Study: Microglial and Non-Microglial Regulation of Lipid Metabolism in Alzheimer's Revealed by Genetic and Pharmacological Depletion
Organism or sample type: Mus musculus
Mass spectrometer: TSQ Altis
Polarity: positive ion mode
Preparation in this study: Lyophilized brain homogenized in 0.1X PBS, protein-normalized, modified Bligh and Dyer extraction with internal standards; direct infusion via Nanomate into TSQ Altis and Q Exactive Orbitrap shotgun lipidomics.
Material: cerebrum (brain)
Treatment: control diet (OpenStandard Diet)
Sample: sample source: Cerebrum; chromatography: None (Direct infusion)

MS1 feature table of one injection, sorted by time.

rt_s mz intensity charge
311 982.3 1.2e5 -
311 703.8 1.2e5 -
311 641.1 1.2e5 -
311 880.0 1.2e5 -
312 838.6 3.0e5 -
312 873.5 2.3e5 -
312 674.9 2.1e5 -
312 896.4 1.4e5 -
312 719.9 1.4e5 -
312 853.3 1.3e5 -
312 911.1 1.2e5 -
312 872.2 1.2e5 -
313 737.6 4.5e5 -
313 736.6 4.3e5 -
313 811.6 3.9e5 -
313 743.6 1.8e5 -
313 826.6 1.7e5 -
313 611.3 1.6e5 -
313 658.9 1.4e5 -
313 925.7 1.4e5 -
313 820.2 1.3e5 -
313 613.1 1.3e5 -
313 774.5 1.2e6 1
313 724.5 4.2e5 -
313 669.5 2.6e5 -
313 833.6 2.2e5 -
313 897.5 2.1e5 1
313 668.5 1.9e5 -
313 667.9 1.8e5 -
313 631.5 1.7e5 -
313 831.6 1.6e5 -
313 850.1 1.5e5 -
313 709.0 1.4e5 -
313 716.3 1.3e5 -
314 822.9 1.9e5 -
314 825.5 1.9e5 -
314 823.6 1.7e5 -
314 856.1 1.7e5 -
314 857.5 1.5e5 -
314 920.2 1.3e5 -
